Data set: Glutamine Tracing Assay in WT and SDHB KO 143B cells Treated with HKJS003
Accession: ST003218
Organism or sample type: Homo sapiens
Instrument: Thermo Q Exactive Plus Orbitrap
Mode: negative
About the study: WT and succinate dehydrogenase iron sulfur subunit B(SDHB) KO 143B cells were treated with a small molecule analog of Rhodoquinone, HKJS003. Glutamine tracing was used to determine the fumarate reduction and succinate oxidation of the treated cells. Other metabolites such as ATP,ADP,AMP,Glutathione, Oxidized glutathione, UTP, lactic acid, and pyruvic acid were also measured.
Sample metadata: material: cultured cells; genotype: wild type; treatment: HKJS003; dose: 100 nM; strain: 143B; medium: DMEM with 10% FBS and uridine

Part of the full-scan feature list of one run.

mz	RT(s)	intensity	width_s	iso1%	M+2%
234.100	330	5.4e4	10	-	-
117.019	331	2.5e5	10	-	-
147.030	331	1.8e5	14	-	-
200.057	331	1.6e5	42	-	-
176.046	331	1.4e5	14	-	-
143.035	331	1.1e5	14	-	-
97.003	331	1.0e5	14	-	-
232.084	331	1.0e5	4	-	-
170.046	331	9.6e4	6	-	-
106.036	331	9.1e4	6	-	-
141.066	331	7.9e4	20	-	-
187.081	331	7.8e4	9	-	-
168.041	331	7.6e4	14	-	-
144.019	331	7.4e4	9	-	-
212.057	331	7.3e4	10	-	-
134.054	331	6.3e4	6	-	-
88.003	331	6.1e4	20	-	-
169.086	331	5.2e4	12	-	-
223.090	334	2.2e5	17	-	-
246.076	334	1.3e5	17	-	-
309.072	334	9.3e4	16	-	-
266.090	334	7.2e4	14	-	-
217.083	335	2.4e5	19	-	-
229.084	335	1.1e5	16	-	-
287.090	335	7.4e4	18	-	-
137.966	335	5.7e4	78	-	-
117.928	335	5.6e4	7	-	-
99.044	335	5.3e4	12	-	-
242.068	335	5.2e4	4	-	-
223.097	337	7.1e4	14	20	-
135.011	337	6.4e4	42	-	-
381.133	337	6.3e4	9	-	-
219.026	338	2.3e5	17	-	-
291.088	338	1.5e5	10	-	-
213.012	338	9.9e4	19	-	-
206.083	338	6.5e4	10	-	-
285.074	338	1.4e5	11	-	-
156.030	339	3.4e5	17	-	-
117.020	339	2.3e5	6	-	-
150.016	339	1.6e5	16	-	-
205.073	339	1.3e5	49	-	-
196.023	339	1.1e5	14	-	-
177.041	339	1.1e5	32	-	-
132.039	339	1.0e5	30	-	-
118.004	339	1.0e5	4	-	-
117.045	339	8.3e4	19	-	-
287.126	339	8.3e4	17	-	-
97.028	339	6.1e4	14	-	-
180.989	339	5.2e4	7	-	-
129.031	341	3.4e5	14	-	-
130.081	341	1.6e5	6	-	-
131.044	341	1.0e5	19	-	-
141.091	341	1.0e5	319	-	-
267.074	341	7.8e4	16	-	-
207.088	341	6.8e4	11	-	-
145.086	341	6.4e4	12	-	-
159.102	341	6.1e4	78	-	-
178.902	341	5.7e4	19	-	-
308.015	341	2.0e5	18	-	-
302.001	342	1.0e5	18	-	-
132.041	342	9.8e4	10	-	-
132.048	342	9.5e4	16	-	-
126.904	342	9.4e4	17	-	-
176.056	344	2.2e5	19	-	-
79.029	344	7.7e4	22	-	-
208.934	344	7.0e4	45	-	-
301.121	344	5.5e4	13	-	-
210.078	345	3.7e5	20	-	-
225.089	345	2.8e5	9	-	-
139.050	345	2.6e5	20	-	-
196.062	345	2.4e5	20	-	-
212.094	345	2.4e5	20	-	-
135.030	345	1.9e5	49	-	-
142.040	345	1.8e5	19	-	-
211.073	345	1.7e5	20	-	-
155.036	345	1.4e5	11	-	-
230.105	345	1.4e5	11	-	-
169.051	345	1.4e5	35	-	-
188.093	345	1.3e5	16	-	-
185.046	345	1.2e5	17	-	-
226.073	345	1.2e5	10	-	-
170.046	345	1.1e5	16	-	-
115.029	345	1.1e5	11	-	-
223.074	345	1.1e5	17	-	-
147.055	345	1.1e5	16	-	-
197.083	345	1.0e5	14	-	-
201.089	345	9.8e4	20	-	-
108.032	345	9.2e4	19	-	-
190.062	345	8.9e4	20	-	-
149.054	345	8.8e4	33	-	-
246.100	345	8.2e4	3	-	-
217.073	345	7.9e4	17	-	-
249.089	345	7.1e4	4	-	-
226.109	345	7.0e4	4	-	-
264.101	345	6.8e4	20	-	-
299.069	345	6.6e4	11	-	-
187.081	345	6.6e4	17	-	-
106.043	345	6.4e4	11	-	-
235.073	345	6.2e4	4	-	-
192.077	345	5.7e4	6	-	-
240.100	345	5.7e4	5	-	-
227.093	345	5.6e4	4	-	-
253.121	345	5.6e4	4	-	-
122.054	345	5.4e4	6	-	-
258.100	345	5.2e4	4	-	-
305.083	345	1.3e5	10	-	-
207.012	347	6.9e4	24	-	-
142.050	347	5.9e4	23	-	-
283.068	347	5.3e4	13	-	-
130.050	348	1.5e5	16	-	-
130.093	348	1.3e5	10	-	-
174.040	348	1.0e5	17	-	-
110.975	348	9.9e4	103	-	-
130.094	348	8.6e4	10	-	-
164.115	348	8.6e4	130	-	-
140.071	348	7.2e4	62	-	-
572.115	348	5.7e4	19	24	-
214.073	349	2.5e5	20	-	-
117.020	349	2.4e5	7	-	-
228.089	349	1.9e5	6	-	-
243.100	349	1.9e5	5	-	-
146.054	349	1.8e5	32	-	-
233.021	349	1.8e5	16	-	-
174.078	349	1.8e5	19	-	-
147.030	349	1.8e5	16	-	-
160.062	349	1.8e5	23	-	-
179.057	349	1.4e5	19	-	-
188.036	349	1.4e5	19	-	-
135.019	349	1.3e5	19	-	-
203.057	349	1.3e5	33	-	-
182.047	349	1.2e5	20	-	-
172.070	349	1.2e5	19	-	-
218.104	349	1.1e5	23	-	-
212.057	349	1.1e5	10	-	-
232.084	349	1.0e5	3	-	-
149.035	349	9.7e4	32	-	-
130.082	349	9.6e4	9	-	-
227.105	349	9.0e4	5	-	-
123.030	349	8.7e4	14	-	-
244.084	349	7.4e4	6	-	-
144.019	349	7.3e4	23	-	-
106.048	349	7.3e4	13	-	-
135.038	349	7.1e4	14	-	-
95.060	349	6.8e4	59	-	-
227.068	349	6.7e4	9	-	-
96.044	349	6.5e4	25	-	-
200.173	349	6.3e4	10	-	-
106.044	349	6.0e4	9	-	-
258.100	349	6.0e4	4	-	-
254.105	349	5.6e4	7	-	-
238.085	349	5.5e4	10	-	-
231.089	349	5.3e4	9	-	-
231.100	349	5.3e4	9	-	-
250.085	349	5.3e4	4	-	-
280.096	349	5.2e4	4	-	-
76.003	351	2.6e5	17	-	-
150.039	351	2.3e5	13	-	-
100.039	351	2.3e5	26	-	-
218.068	351	8.5e4	32	-	-
126.019	351	8.1e4	38	-	-
100.998	351	8.0e4	6	-	-
116.049	351	7.8e4	12	-	-
94.040	351	7.1e4	27	-	-
92.032	351	6.2e4	14	-	-
112.998	351	6.0e4	51	-	-
151.039	351	5.7e4	12	-	-
137.071	351	5.6e4	16	-	-
319.077	351	2.2e5	13	11	9
322.009	352	3.2e5	14	-	-
192.033	352	2.0e5	16	-	-
374.116	352	1.1e5	10	-	-
132.032	352	9.9e4	13	-	-
149.040	352	9.8e4	13	-	-
288.060	352	7.1e4	12	-	-
168.041	352	5.5e4	7	-	-
429.155	353	8.8e4	10	25	-
225.064	354	3.6e5	17	-	-
196.090	354	1.9e5	13	-	-
150.043	354	1.4e5	16	-	-
187.072	354	1.2e5	20	-	-
168.049	354	6.4e4	10	-	-
241.038	354	5.6e4	14	-	-
176.002	355	1.6e5	13	-	-
265.057	355	1.1e5	16	-	-
144.029	355	5.9e4	9	-	-
84.044	357	7.9e4	14	-	-
231.023	358	1.6e5	16	-	-
233.030	358	6.8e4	13	-	-
320.011	358	6.3e4	12	-	-
149.049	358	6.2e4	12	-	-
130.094	358	6.0e4	6	-	-
124.990	360	1.3e5	15	-	-
117.019	360	8.5e4	4	-	-
169.086	360	6.9e4	35	-	-
92.032	360	5.4e4	10	-	-
74.023	361	3.2e5	46	-	-
147.042	361	1.3e5	16	-	-
251.105	361	1.2e5	20	-	-
172.991	361	8.6e4	16	-	-
104.034	361	7.7e4	17	-	-
116.034	362	3.5e5	17	-	-
167.034	362	1.9e5	16	-	-
93.045	362	1.7e5	19	-	-
168.027	362	8.8e4	13	-	-
203.067	362	8.7e4	17	-	-
178.902	362	5.6e4	39	-	-
169.123	364	6.0e4	15	-	-
189.040	365	2.8e5	16	-	-
155.070	365	6.0e4	81	-	-
117.928	367	6.4e4	46	-	-
242.078	370	1.8e5	13	-	-
168.049	370	6.6e4	48	-	-
141.066	370	6.2e4	95	-	-
213.149	370	6.2e4	41	-	-
194.905	371	3.0e5	130	-	-
158.054	371	6.6e4	17	-	-
135.038	371	5.4e4	28	-	-
117.020	373	1.8e5	9	-	-
148.062	373	1.2e5	29	-	-
199.062	373	9.3e4	17	-	-
94.040	373	9.3e4	13	-	-
155.045	373	8.7e4	45	-	-
127.075	373	8.4e4	98	-	-
147.055	373	6.5e4	15	-	-
190.062	373	6.3e4	15	-	-
219.088	373	6.1e4	25	-	-
182.056	373	6.0e4	25	-	-
72.992	373	5.9e4	13	-	-
140.965	373	5.8e4	23	-	-
178.073	373	5.4e4	13	-	-
118.004	373	5.4e4	6	-	-
119.035	373	5.4e4	20	-	-
199.098	373	5.3e4	39	-	-
228.932	374	1.2e5	29	-	-
137.046	374	1.0e5	25	-	-
180.957	374	8.7e4	22	-	-
153.091	374	6.6e4	84	-	-
137.054	374	5.9e4	9	-	-
281.116	374	5.9e4	20	-	-
153.066	374	5.6e4	7	-	-
96.976	377	1.7e5	118	-	-
180.033	377	1.7e5	16	-	-
188.939	377	6.6e4	26	-	-
97.028	377	6.1e4	19	-	-
244.066	377	5.4e4	12	-	-
117.019	378	2.5e5	6	-	-
76.003	378	2.5e5	19	-	-
115.014	378	1.7e5	16	-	-
135.067	378	1.5e5	52	-	-
153.030	378	1.4e5	32	-	-
84.019	378	1.0e5	13	-	-
76.987	378	9.1e4	16	-	-
185.046	378	8.9e4	16	-	-
122.071	378	8.8e4	16	-	-
117.045	378	7.6e4	19	-	-
84.027	378	7.5e4	35	-	-
180.077	378	7.5e4	25	-	-
118.004	378	7.0e4	7	-	-
207.088	378	7.0e4	25	-	-
123.030	378	7.0e4	16	-	-
212.057	378	6.6e4	19	-	-
174.041	378	6.5e4	10	-	-
160.070	378	6.4e4	16	-	-
131.043	378	6.1e4	17	-	-
103.034	378	5.2e4	33	-	-
149.082	378	5.2e4	12	-	-
243.062	379	4.2e5	15	-	-
122.966	380	1.2e5	45	-	-
206.046	380	8.8e4	49	-	-
77.968	380	5.5e4	38	-	-
215.068	380	5.5e4	7	-	-
162.959	381	2.4e5	44	-	-
146.081	383	1.1e5	15	-	-
170.046	383	7.2e4	16	-	-
145.086	383	5.5e4	26	-	-
198.954	384	6.2e4	36	-	-
127.039	384	5.2e4	9	-	-
283.079	386	6.6e4	17	-	-
207.012	386	6.3e4	35	-	-
117.019	389	2.9e5	9	-	-
228.089	389	2.5e5	3	-	-
225.089	389	2.4e5	3	-	-
115.014	389	1.8e5	30	-	-
230.105	389	1.6e5	3	-	-
176.046	389	1.3e5	10	-	-
137.046	389	1.3e5	9	-	-
243.100	389	1.2e5	3	-	-
152.995	389	1.1e5	12	-	-
232.084	389	1.0e5	3	-	-
108.032	389	9.5e4	9	-	-
79.029	389	8.9e4	7	-	-
116.065	389	8.8e4	12	-	-
201.089	389	8.4e4	13	-	-
222.078	389	7.2e4	4	-	-
269.116	389	7.1e4	6	-	-
88.003	389	6.9e4	48	-	-
134.972	389	6.7e4	38	-	-
249.089	389	6.7e4	9	-	-
264.100	389	6.4e4	9	-	-
238.085	389	6.3e4	4	-	-
174.062	389	6.2e4	14	-	-
231.100	389	5.9e4	4	-	-
200.173	389	5.5e4	56	-	-
285.111	389	5.3e4	4	-	-
255.133	392	2.9e5	13	9	-
290.037	392	9.1e4	14	-	-
146.054	393	2.1e5	62	-	-
200.057	393	1.8e5	10	-	-
147.030	393	1.8e5	9	-	-
255.100	393	1.4e5	4	-	-
155.035	393	1.2e5	9	-	-
194.939	393	1.1e5	45	-	-
187.097	393	1.1e5	85	-	-
201.049	393	1.0e5	17	-	-
187.073	393	1.0e5	10	-	-
143.036	393	1.0e5	9	-	-
115.029	393	9.9e4	10	-	-
132.039	393	8.7e4	10	-	-
156.063	393	8.0e4	14	-	-
126.019	393	8.0e4	32	-	-
147.055	393	7.9e4	7	-	-
135.038	393	7.5e4	7	-	-
207.012	393	7.5e4	42	-	-
121.059	393	6.9e4	9	-	-
99.044	393	6.6e4	33	-	-
174.030	393	6.6e4	10	-	-
204.913	393	6.2e4	42	-	-
262.029	393	5.7e4	13	-	-
154.946	394	3.7e5	80	-	-
215.093	394	7.2e4	13	-	-
180.989	394	6.1e4	13	-	-
77.968	394	5.2e4	10	-	-
76.003	396	4.2e5	6	-	-
117.019	396	1.7e5	6	-	-
72.992	396	6.0e4	7	-	-
150.001	396	5.7e4	7	-	-
101.034	396	5.3e4	13	-	-
282.085	397	1.2e5	14	14	-
173.957	397	1.2e5	71	-	-
116.075	399	7.0e4	7	-	-
139.975	399	6.5e4	48	-	-
116.079	400	6.3e4	9	-	-
206.067	402	1.7e5	22	-	-
84.027	402	6.4e4	14	-	-
145.086	402	6.1e4	36	-	-
258.015	403	6.1e4	12	-	-
199.098	403	5.5e4	25	-	-
109.003	405	6.1e4	6	-	-
142.050	405	5.7e4	55	-	-
137.071	405	5.4e4	7	-	-
180.057	407	1.4e5	6	-	-
103.998	407	9.0e4	278	-	-
120.069	409	4.4e5	14	-	-
170.996	409	2.5e5	35	-	-
180.074	409	1.1e5	10	-	-
181.063	409	1.0e5	13	-	-
266.048	409	9.1e4	14	-	-
217.073	409	7.5e4	19	-	-
105.018	409	7.4e4	16	-	-
392.158	409	7.1e4	13	-	-
165.019	409	6.8e4	26	-	-
220.084	409	6.0e4	11	-	-
432.009	409	5.2e4	14	20	-
528.241	409	5.2e4	19	33	-
163.039	410	2.4e5	16	-	-
119.049	410	1.5e5	14	-	-
155.035	410	1.5e5	16	-	-
115.052	410	1.3e5	13	-	-
150.055	410	1.2e5	13	-	-
212.057	410	1.1e5	16	-	-
421.079	410	1.1e5	18	-	-
115.058	410	9.7e4	14	-	-
248.054	410	9.6e4	22	-	-
190.062	410	9.5e4	14	-	-
172.051	410	9.5e4	14	-	-
158.054	410	9.5e4	10	-	-
108.032	410	9.4e4	12	-	-
361.141	410	9.3e4	9	10	-
132.039	410	9.0e4	11	-	-
187.073	410	8.6e4	13	-	-
140.071	410	8.6e4	51	-	-
189.041	410	8.5e4	13	-	-
149.054	410	7.3e4	20	-	-
201.089	410	7.2e4	16	-	-
123.030	410	6.9e4	20	-	-
192.077	410	6.6e4	7	-	-
121.059	410	6.4e4	16	-	-
294.111	410	6.0e4	11	-	-
187.081	410	5.9e4	6	-	-
300.026	410	5.9e4	17	-	-
227.093	410	5.5e4	4	-	-
176.065	410	5.5e4	7	-	-
136.014	410	5.3e4	14	-	-
594.212	411	9.1e4	16	32	-
564.185	411	9.0e4	12	41	14
602.154	411	6.8e4	10	30	-
514.225	411	6.3e4	19	33	-
391.155	412	3.2e5	14	-	-
151.060	412	3.1e5	14	-	-
586.180	412	2.7e5	10	30	6
